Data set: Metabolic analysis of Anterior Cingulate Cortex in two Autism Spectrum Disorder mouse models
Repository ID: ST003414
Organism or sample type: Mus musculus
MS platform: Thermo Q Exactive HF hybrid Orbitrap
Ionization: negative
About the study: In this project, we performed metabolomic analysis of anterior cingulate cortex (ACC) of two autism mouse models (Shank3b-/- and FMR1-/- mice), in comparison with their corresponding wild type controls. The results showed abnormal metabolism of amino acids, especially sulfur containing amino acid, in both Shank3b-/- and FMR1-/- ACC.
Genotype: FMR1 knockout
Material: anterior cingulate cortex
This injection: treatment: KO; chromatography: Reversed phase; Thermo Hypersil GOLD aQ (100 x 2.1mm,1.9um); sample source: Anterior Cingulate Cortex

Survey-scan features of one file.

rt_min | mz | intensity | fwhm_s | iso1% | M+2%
13.42 | 255.197 | 4.3e5 | 3 | 14 | -
13.42 | 381.087 | 1.1e5 | 6 | - | -
13.44 | 301.218 | 8.3e5 | 4 | 20 | -
13.44 | 363.236 | 2.8e5 | 3 | - | -
13.44 | 321.058 | 1.8e5 | 122 | - | -
13.44 | 303.197 | 1.5e5 | 5 | - | -
13.44 | 219.140 | 1.4e5 | 3 | - | -
13.44 | 381.237 | 1.4e5 | 14 | - | -
13.44 | 165.036 | 1.1e5 | 79 | - | -
13.45 | 381.074 | 1.3e5 | 3 | - | -
13.46 | 367.163 | 2.4e5 | 9 | - | -
13.46 | 271.229 | 1.2e6 | 4 | 20 | -
13.46 | 293.180 | 2.4e5 | 3 | - | -
13.46 | 196.027 | 2.1e5 | 129 | - | -
13.46 | 115.917 | 1.7e5 | 6 | - | -
13.46 | 391.287 | 1.2e5 | 4 | - | -
13.46 | 160.900 | 1.1e5 | 13 | - | -
13.47 | 325.149 | 1.8e5 | 4 | - | -
13.48 | 291.164 | 4.8e5 | 4 | 16 | -
13.48 | 333.208 | 4.1e5 | 4 | 21 | -
13.48 | 287.224 | 1.9e5 | 5 | - | -
13.48 | 457.320 | 1.4e5 | 5 | 29 | -
13.48 | 325.218 | 1.1e5 | 11 | - | -
13.48 | 361.206 | 1.5e5 | 6 | - | -
13.48 | 363.186 | 1.0e5 | 4 | - | -
13.50 | 429.277 | 2.7e5 | 3 | 27 | -
13.50 | 381.355 | 1.8e5 | 6 | - | -
13.51 | 167.108 | 1.4e5 | 3 | - | -
13.52 | 115.898 | 3.5e5 | 9 | - | -
13.52 | 116.906 | 1.7e5 | 10 | - | -
13.52 | 419.245 | 1.1e5 | 6 | - | -
13.52 | 492.274 | 1.5e5 | 11 | - | -
13.52 | 223.207 | 1.2e5 | 3 | - | -
13.53 | 359.223 | 2.0e5 | 7 | 32 | -
13.53 | 309.175 | 1.5e5 | 3 | - | -
13.53 | 357.276 | 1.5e5 | 3 | - | -
13.53 | 247.171 | 1.0e5 | 7 | - | -
13.55 | 223.171 | 6.3e5 | 4 | 13 | -
13.55 | 257.213 | 3.1e5 | 4 | - | -
13.55 | 594.343 | 1.1e5 | 5 | - | -
13.56 | 381.080 | 2.3e5 | 14 | 23 | -
13.56 | 381.191 | 1.6e5 | 11 | - | -
13.56 | 381.341 | 1.7e5 | 3 | - | -
13.57 | 419.154 | 2.6e5 | 4 | 33 | -
13.57 | 348.276 | 1.2e5 | 6 | - | -
13.58 | 301.218 | 6.1e5 | 4 | 23 | -
13.58 | 363.235 | 4.9e5 | 4 | 20 | 44
13.58 | 401.232 | 1.9e5 | 5 | - | -
13.58 | 436.167 | 1.5e5 | 3 | - | -
13.58 | 362.239 | 1.3e5 | 3 | - | -
13.59 | 115.899 | 3.5e5 | 6 | - | -
13.59 | 315.197 | 1.3e5 | 5 | - | -
13.59 | 317.213 | 9.5e5 | 4 | 21 | 14
13.59 | 440.193 | 2.0e5 | 5 | - | -
13.59 | 396.186 | 1.8e5 | 7 | - | -
13.59 | 383.193 | 1.1e5 | 27 | - | -
13.60 | 296.260 | 8.8e5 | 7 | 22 | -
13.60 | 267.197 | 6.9e5 | 4 | - | -
13.60 | 496.111 | 4.1e5 | 7 | 41 | -
13.60 | 494.290 | 3.1e5 | 6 | 29 | -
13.60 | 116.952 | 1.7e5 | 15 | - | -
13.61 | 395.154 | 1.5e5 | 5 | - | -
13.61 | 821.364 | 1.3e5 | 5 | - | -
13.62 | 287.224 | 3.3e5 | 4 | - | -
13.62 | 596.358 | 1.5e5 | 5 | - | -
13.62 | 300.785 | 1.0e5 | 90 | - | -
13.62 | 221.155 | 3.1e5 | 5 | - | -
13.62 | 302.292 | 2.4e5 | 5 | - | -
13.62 | 115.916 | 1.7e5 | 14 | - | -
13.62 | 358.288 | 1.3e5 | 7 | - | -
13.64 | 281.174 | 8.0e5 | 4 | - | -
13.64 | 321.244 | 7.5e5 | 4 | 19 | -
13.64 | 211.171 | 6.1e5 | 9 | - | -
13.64 | 363.080 | 4.2e5 | 3 | - | -
13.64 | 115.943 | 3.5e5 | 10 | - | -
13.64 | 820.361 | 3.1e5 | 5 | 74 | -
13.64 | 299.224 | 2.5e5 | 13 | - | -
13.64 | 202.858 | 2.0e5 | 101 | - | -
13.64 | 347.152 | 2.0e5 | 3 | - | -
13.64 | 381.070 | 2.0e5 | 6 | - | -
13.64 | 332.043 | 1.6e5 | 109 | - | -
13.64 | 234.820 | 1.4e5 | 19 | - | -
13.64 | 285.957 | 1.2e5 | 97 | - | -
13.64 | 357.208 | 1.1e5 | 6 | - | -
13.64 | 303.234 | 1.1e5 | 19 | - | -
13.64 | 546.571 | 1.0e5 | 5 | - | -
13.64 | 419.082 | 1.0e5 | 3 | - | -
13.64 | 208.047 | 1.0e5 | 65 | - | -
13.65 | 376.130 | 5.1e5 | 4 | - | -
13.65 | 375.133 | 4.7e5 | 4 | - | -
13.65 | 299.096 | 3.5e5 | 3 | - | -
13.65 | 305.196 | 3.0e5 | 4 | - | -
13.65 | 471.335 | 2.9e5 | 7 | 27 | -
13.65 | 261.188 | 2.1e5 | 4 | - | -
13.65 | 235.171 | 1.8e5 | 5 | - | -
13.65 | 496.438 | 1.5e5 | 3 | - | -
13.65 | 162.940 | 1.5e5 | 128 | - | -
13.65 | 304.199 | 1.3e5 | 3 | - | -
13.65 | 386.165 | 1.2e5 | 5 | - | -
13.65 | 160.973 | 1.0e5 | 15 | - | -
13.67 | 310.240 | 2.7e5 | 25 | - | -
13.67 | 381.085 | 2.1e5 | 7 | - | -
13.67 | 455.304 | 1.1e5 | 14 | - | -
13.68 | 237.187 | 6.6e5 | 4 | - | -
13.68 | 115.944 | 3.7e5 | 15 | - | -
13.68 | 393.179 | 2.7e5 | 8 | 24 | 25
13.68 | 311.224 | 6.7e5 | 7 | 19 | -
13.68 | 293.213 | 3.3e5 | 4 | 19 | -
13.68 | 116.932 | 2.2e5 | 9 | - | -
13.68 | 341.213 | 1.1e5 | 6 | - | -
13.69 | 255.197 | 7.9e5 | 5 | 21 | -
13.69 | 381.075 | 2.2e5 | 5 | - | -
13.69 | 341.251 | 1.4e5 | 6 | - | -
13.70 | 285.244 | 5.6e5 | 4 | 21 | -
13.70 | 381.191 | 3.1e5 | 3 | - | -
13.70 | 327.165 | 1.9e5 | 6 | - | -
13.70 | 397.170 | 1.6e5 | 6 | - | -
13.70 | 313.149 | 1.6e5 | 5 | - | -
13.70 | 372.277 | 1.0e5 | 4 | - | -
13.71 | 383.139 | 1.1e5 | 31 | - | -
13.73 | 115.898 | 3.4e5 | 6 | - | -
13.74 | 309.175 | 2.6e5 | 4 | - | -
13.75 | 439.344 | 1.7e5 | 12 | - | -
13.75 | 115.917 | 1.6e5 | 13 | - | -
13.75 | 264.198 | 1.1e5 | 18 | - | -
13.76 | 165.041 | 1.0e6 | 4 | - | -
13.76 | 149.010 | 7.1e5 | 4 | - | -
13.76 | 278.249 | 4.7e5 | 6 | 26 | -
13.76 | 315.255 | 2.7e5 | 5 | - | -
13.76 | 516.274 | 1.4e5 | 6 | - | -
13.76 | 166.041 | 1.1e5 | 4 | - | -
13.77 | 257.213 | 1.2e6 | 4 | 14 | -
13.77 | 429.277 | 3.5e5 | 4 | 27 | -
13.79 | 654.422 | 3.6e5 | 5 | 38 | -
13.79 | 369.138 | 1.3e5 | 3 | - | -
13.80 | 640.406 | 2.4e5 | 5 | - | -
13.80 | 287.223 | 2.4e5 | 5 | - | -
13.80 | 297.048 | 1.4e5 | 5 | - | -
13.80 | 540.378 | 1.4e5 | 5 | - | -
13.80 | 591.414 | 1.3e5 | 4 | - | -
13.81 | 345.244 | 3.5e5 | 5 | - | -
13.81 | 115.916 | 2.0e5 | 20 | - | -
13.81 | 291.197 | 1.7e5 | 5 | - | -
13.81 | 309.244 | 1.2e5 | 5 | - | -
13.82 | 324.201 | 1.1e5 | 8 | - | -
13.84 | 381.350 | 3.3e5 | 9 | - | -
13.84 | 525.667 | 2.5e5 | 5 | 67 | -
13.85 | 301.218 | 5.9e5 | 4 | - | -
13.85 | 323.260 | 3.2e5 | 5 | - | -
13.85 | 234.151 | 3.0e5 | 6 | - | -
13.85 | 381.236 | 2.7e5 | 7 | - | -
13.85 | 311.259 | 2.6e5 | 16 | - | -
13.85 | 307.195 | 2.1e5 | 21 | - | -
13.85 | 358.297 | 1.4e5 | 10 | - | -
13.86 | 237.187 | 2.2e5 | 5 | - | -
13.86 | 945.684 | 1.8e5 | 7 | 94 | -
13.86 | 851.115 | 1.5e5 | 5 | - | -
13.87 | 293.213 | 8.7e5 | 4 | 19 | -
13.87 | 1216.168 | 2.2e5 | 4 | - | -
13.87 | 1064.022 | 1.9e5 | 8 | - | -
13.87 | 1216.025 | 1.6e5 | 4 | - | -
13.87 | 1063.896 | 1.5e5 | 6 | 116 | -
13.87 | 1419.361 | 1.4e5 | 5 | - | -
13.87 | 1216.452 | 1.2e5 | 5 | - | -
13.87 | 129.021 | 1.2e5 | 113 | - | -
13.87 | 478.295 | 1.1e5 | 4 | - | -
13.89 | 538.259 | 2.0e5 | 6 | - | -
13.89 | 945.795 | 1.8e5 | 6 | - | -
13.89 | 1064.273 | 1.4e5 | 6 | - | -
13.90 | 347.260 | 8.1e5 | 8 | 27 | -
13.90 | 314.234 | 3.7e5 | 4 | - | -
13.90 | 115.900 | 3.2e5 | 14 | - | -
13.90 | 1216.311 | 1.9e5 | 7 | - | -
13.90 | 333.221 | 1.2e5 | 7 | - | -
13.90 | 945.574 | 1.2e5 | 7 | 227 | -
13.91 | 243.197 | 1.1e6 | 5 | 17 | -
13.91 | 162.044 | 3.2e5 | 210 | - | -
13.93 | 412.319 | 2.9e5 | 6 | - | -
13.93 | 381.260 | 1.1e5 | 6 | - | -
13.94 | 517.355 | 2.7e5 | 5 | - | -
13.94 | 488.130 | 2.2e5 | 4 | 46 | -
13.94 | 487.132 | 2.0e5 | 5 | - | -
13.94 | 427.089 | 1.8e5 | 8 | - | -
13.94 | 465.103 | 1.8e5 | 5 | - | -
13.94 | 365.179 | 1.8e5 | 4 | - | -
13.94 | 306.908 | 1.5e5 | 4 | - | -
13.94 | 279.197 | 1.3e5 | 5 | - | -
13.94 | 304.911 | 1.2e5 | 5 | - | -
13.94 | 102.774 | 1.1e5 | 4 | - | -
13.96 | 341.213 | 7.9e5 | 4 | - | -
13.96 | 393.173 | 6.4e5 | 5 | 16 | 12
13.96 | 471.335 | 3.5e5 | 8 | 27 | -
13.96 | 281.213 | 3.5e5 | 6 | 26 | -
13.96 | 279.164 | 2.7e5 | 6 | - | -
13.96 | 645.328 | 2.2e5 | 4 | - | -
13.96 | 481.301 | 1.9e5 | 4 | - | -
13.96 | 440.041 | 1.5e5 | 6 | - | -
13.96 | 511.021 | 1.4e5 | 4 | - | -
13.96 | 633.369 | 1.3e5 | 4 | - | -
13.97 | 149.025 | 2.9e5 | 132 | - | -
13.97 | 500.235 | 1.9e5 | 4 | - | -
13.99 | 257.213 | 8.5e5 | 3 | 13 | -
13.99 | 341.180 | 2.8e5 | 6 | - | -
13.99 | 619.445 | 1.9e5 | 3 | - | -
14.00 | 327.164 | 1.0e6 | 5 | 17 | -
14.00 | 283.228 | 7.2e5 | 5 | 20 | -
14.00 | 313.239 | 6.1e5 | 5 | 20 | -
14.00 | 375.095 | 3.0e5 | 5 | - | -
14.00 | 284.224 | 2.7e5 | 3 | - | -
14.00 | 535.387 | 1.9e5 | 3 | - | -
14.00 | 397.170 | 1.8e5 | 4 | - | -
14.00 | 445.174 | 1.1e5 | 10 | - | -
14.02 | 315.255 | 4.1e5 | 4 | - | -
14.02 | 225.223 | 2.6e5 | 4 | - | -
14.02 | 311.073 | 2.5e5 | 4 | - | -
14.02 | 630.389 | 2.3e5 | 3 | - | -
14.02 | 115.916 | 1.7e5 | 19 | - | -
14.02 | 669.457 | 1.5e5 | 4 | - | -
14.02 | 115.917 | 1.4e5 | 11 | - | -
14.02 | 507.136 | 1.2e5 | 3 | - | -
14.02 | 165.838 | 1.2e5 | 41 | - | -
14.02 | 436.205 | 1.0e5 | 11 | - | -
14.03 | 263.202 | 4.5e5 | 4 | - | -
14.03 | 591.413 | 2.6e5 | 4 | - | -
14.03 | 305.180 | 1.2e5 | 4 | - | -
14.03 | 493.118 | 1.2e5 | 23 | - | -
14.03 | 674.812 | 1.1e5 | 3 | - | -
14.03 | 321.093 | 1.1e5 | 6 | - | -
14.05 | 383.194 | 2.8e5 | 9 | 24 | -
14.05 | 395.154 | 1.1e5 | 6 | - | -
14.06 | 421.227 | 5.1e5 | 4 | - | -
14.06 | 666.062 | 3.3e5 | 6 | 42 | -
14.06 | 148.028 | 2.5e5 | 125 | - | -
14.06 | 382.084 | 1.0e5 | 9 | - | -
14.08 | 301.167 | 1.0e6 | 6 | 14 | -
14.08 | 498.154 | 1.0e6 | 44 | 41 | -
14.08 | 287.223 | 7.5e5 | 5 | - | -
14.08 | 115.899 | 3.3e5 | 8 | - | -
14.08 | 361.188 | 2.3e5 | 5 | - | -
14.08 | 340.250 | 2.1e5 | 4 | - | -
14.08 | 116.906 | 1.4e5 | 31 | - | -
14.08 | 163.841 | 1.0e5 | 45 | - | -
14.09 | 321.221 | 6.9e5 | 5 | - | -
14.09 | 325.275 | 3.0e5 | 10 | - | -
14.09 | 115.945 | 2.8e5 | 5 | - | -
14.09 | 371.317 | 2.5e5 | 4 | - | -
14.09 | 321.171 | 1.2e5 | 9 | - | -
14.11 | 321.211 | 5.2e5 | 5 | - | -
14.11 | 360.222 | 3.9e5 | 5 | - | -
14.11 | 345.244 | 2.9e5 | 5 | - | -
14.11 | 381.177 | 1.7e5 | 11 | - | -
14.11 | 429.334 | 1.3e5 | 4 | - | -
14.11 | 384.276 | 1.3e5 | 5 | - | -
14.12 | 319.196 | 1.1e6 | 5 | - | -
14.12 | 541.179 | 6.7e5 | 5 | 29 | -
14.12 | 419.122 | 2.5e5 | 4 | - | -
14.12 | 322.276 | 1.8e5 | 9 | - | -
14.12 | 382.296 | 1.5e5 | 8 | - | -
14.14 | 384.313 | 5.6e5 | 10 | 19 | -
14.14 | 367.286 | 2.0e5 | 6 | - | -
14.14 | 324.292 | 1.9e5 | 9 | - | -
14.14 | 500.152 | 1.3e5 | 35 | - | -
14.15 | 319.229 | 4.6e5 | 5 | - | -
14.15 | 331.250 | 4.3e5 | 5 | - | -
14.15 | 585.206 | 3.8e5 | 4 | - | -
14.17 | 841.582 | 4.5e5 | 41 | 34 | -
14.17 | 499.218 | 1.1e5 | 6 | - | -
14.19 | 283.228 | 7.2e5 | 6 | 17 | -
14.19 | 481.258 | 5.4e5 | 5 | - | -
14.19 | 381.160 | 3.7e5 | 35 | - | -
14.19 | 410.248 | 1.1e5 | 15 | - | -
14.20 | 617.359 | 1.2e6 | 4 | 32 | -
14.20 | 299.260 | 7.0e5 | 4 | - | -
14.20 | 337.186 | 6.2e5 | 18 | - | -
14.20 | 443.066 | 3.2e5 | 41 | 43 | -
14.20 | 498.263 | 1.4e5 | 5 | - | -
14.20 | 382.077 | 1.1e5 | 6 | - | -
14.22 | 661.386 | 5.5e5 | 5 | - | -
14.22 | 705.412 | 3.9e5 | 4 | - | -
14.22 | 673.359 | 2.6e5 | 4 | - | -
14.22 | 501.148 | 2.4e5 | 6 | - | -
14.22 | 137.892 | 1.5e5 | 27 | - | -
14.22 | 864.578 | 1.0e5 | 10 | - | -
14.22 | 341.146 | 1.0e5 | 13 | - | -
14.23 | 423.116 | 1.0e6 | 6 | 19 | -
14.23 | 407.188 | 7.1e5 | 6 | 25 | -
14.23 | 387.148 | 5.6e5 | 39 | - | -
14.23 | 651.378 | 4.0e5 | 4 | - | -
14.23 | 395.154 | 3.6e5 | 5 | - | -
14.23 | 441.106 | 3.3e5 | 6 | - | -
14.23 | 617.428 | 2.7e5 | 4 | - | -
14.23 | 391.111 | 2.5e5 | 4 | - | -
14.23 | 749.438 | 2.4e5 | 4 | - | -
14.23 | 647.385 | 2.3e5 | 5 | - | -
14.23 | 224.028 | 2.2e5 | 4 | - | -
14.23 | 479.120 | 2.0e5 | 5 | - | -
14.23 | 165.041 | 1.8e5 | 5 | - | -
14.23 | 106.278 | 1.7e5 | 4 | - | -
14.23 | 502.146 | 1.7e5 | 5 | - | -
14.23 | 379.193 | 1.4e5 | 4 | - | -
14.23 | 890.593 | 1.3e5 | 31 | - | -
14.23 | 309.244 | 1.1e5 | 11 | - | -
14.25 | 115.898 | 3.5e5 | 13 | - | -
14.25 | 257.213 | 2.3e5 | 15 | - | -
14.25 | 878.500 | 2.2e5 | 22 | - | -
14.25 | 377.232 | 1.9e5 | 24 | - | -
14.25 | 338.189 | 1.5e5 | 14 | - | -
14.25 | 386.152 | 1.5e5 | 22 | - | -
14.25 | 832.573 | 1.2e5 | 22 | - | -
14.25 | 327.255 | 1.1e5 | 9 | - | -
14.26 | 643.291 | 9.0e5 | 5 | 38 | -
14.26 | 526.316 | 6.8e5 | 6 | 35 | -
14.26 | 658.420 | 4.9e5 | 5 | - | -
14.26 | 452.279 | 2.4e5 | 6 | - | -
14.26 | 382.350 | 1.2e5 | 12 | - | -
14.28 | 381.074 | 4.5e5 | 12 | - | -
14.28 | 444.244 | 4.2e5 | 38 | - | -
14.28 | 593.429 | 2.7e5 | 4 | - | -
14.28 | 535.130 | 1.8e5 | 35 | - | -
14.28 | 671.321 | 1.7e5 | 8 | - | -
14.29 | 142.068 | 9.7e5 | 6 | - | -
14.29 | 481.237 | 6.6e5 | 6 | 32 | -
14.29 | 668.195 | 6.0e5 | 5 | 51 | -
14.29 | 152.996 | 5.3e5 | 6 | - | -
14.29 | 1137.545 | 4.5e5 | 4 | - | -
14.29 | 142.071 | 3.7e5 | 6 | - | -
14.29 | 625.188 | 3.6e5 | 6 | 61 | -
14.29 | 305.216 | 3.5e5 | 30 | - | -
14.29 | 430.159 | 2.9e5 | 23 | - | -
14.29 | 441.181 | 2.7e5 | 23 | - | -
14.29 | 102.560 | 2.7e5 | 4 | - | -
14.29 | 142.319 | 2.6e5 | 4 | - | -
14.29 | 624.188 | 2.5e5 | 4 | - | -
14.29 | 885.552 | 2.3e5 | 28 | - | -
14.29 | 388.149 | 2.0e5 | 34 | - | -
14.29 | 947.386 | 1.8e5 | 4 | - | -
14.31 | 309.205 | 1.1e6 | 4 | - | -
14.31 | 386.238 | 1.1e6 | 5 | - | -
14.31 | 345.211 | 8.7e5 | 5 | 26 | -
14.31 | 327.127 | 5.7e5 | 4 | - | -
14.31 | 289.220 | 5.5e5 | 5 | - | -
14.31 | 563.418 | 5.2e5 | 4 | - | -
14.31 | 403.164 | 5.1e5 | 4 | - | -
14.31 | 333.227 | 4.8e5 | 5 | - | -
14.31 | 293.213 | 4.6e5 | 6 | - | -
14.31 | 404.162 | 4.3e5 | 5 | - | -
14.31 | 115.926 | 4.0e5 | 5 | - | -
14.31 | 488.251 | 3.3e5 | 32 | - | -
14.31 | 115.917 | 3.0e5 | 6 | - | -
14.31 | 489.247 | 2.8e5 | 35 | - | -
14.31 | 595.289 | 2.1e5 | 5 | - | -
14.31 | 480.142 | 2.1e5 | 15 | - | -
14.31 | 549.145 | 1.9e5 | 39 | - | -
14.31 | 445.136 | 1.9e5 | 5 | - | -
14.31 | 448.223 | 1.7e5 | 17 | - | -
14.31 | 367.217 | 1.6e5 | 7 | - | -
14.31 | 519.157 | 1.5e5 | 18 | - | -
14.31 | 347.260 | 1.4e5 | 7 | - | -
14.31 | 102.932 | 1.1e5 | 41 | - | -
14.31 | 229.026 | 1.1e5 | 8 | - | -
14.31 | 836.537 | 9.9e4 | 18 | - | -
14.32 | 299.260 | 1.1e6 | 5 | 16 | -
14.32 | 840.578 | 9.3e5 | 44 | - | -
14.32 | 354.244 | 4.9e5 | 5 | - | -
14.32 | 381.086 | 4.1e5 | 6 | - | -
14.32 | 445.240 | 3.9e5 | 30 | 33 | -
14.32 | 321.244 | 3.2e5 | 8 | - | -
14.32 | 623.418 | 3.0e5 | 5 | - | -
14.32 | 401.144 | 2.7e5 | 4 | - | -
14.32 | 769.379 | 1.9e5 | 4 | - | -
14.32 | 536.237 | 1.5e5 | 6 | - | -
14.32 | 402.169 | 1.5e5 | 10 | - | -
14.32 | 185.155 | 1.1e5 | 8 | - | -
14.34 | 450.264 | 1.1e6 | 6 | 22 | -
14.34 | 381.243 | 4.9e5 | 49 | - | -
14.34 | 431.155 | 4.8e5 | 33 | 41 | -
14.34 | 319.229 | 4.5e5 | 17 | - | -
14.34 | 473.153 | 3.0e5 | 19 | - | -
14.34 | 886.555 | 1.5e5 | 34 | - | -
14.34 | 260.957 | 1.3e5 | 6 | - | -
14.34 | 420.244 | 1.2e5 | 8 | - | -
14.35 | 360.255 | 1.2e6 | 5 | 27 | -
14.35 | 599.418 | 7.8e5 | 5 | 40 | -
14.35 | 377.143 | 2.9e5 | 4 | - | -
14.35 | 520.269 | 2.3e5 | 4 | - | -
14.35 | 381.251 | 1.9e5 | 46 | - | -
14.35 | 359.221 | 1.8e5 | 5 | - | -
14.35 | 321.093 | 1.3e5 | 6 | - | -
14.37 | 507.274 | 1.1e6 | 5 | 23 | -
14.37 | 409.246 | 4.4e5 | 33 | - | -
14.37 | 403.196 | 2.6e5 | 38 | - | -
14.37 | 397.237 | 2.6e5 | 9 | - | -
14.37 | 736.263 | 2.5e5 | 7 | - | -
14.37 | 737.264 | 2.5e5 | 7 | - | -
14.37 | 790.563 | 2.4e5 | 35 | - | -
14.37 | 459.138 | 2.0e5 | 25 | - | -
14.37 | 680.343 | 1.9e5 | 5 | - | -
14.37 | 485.226 | 1.3e5 | 7 | - | -
14.37 | 186.974 | 1.3e5 | 27 | - | -
14.37 | 386.152 | 1.1e5 | 6 | - | -
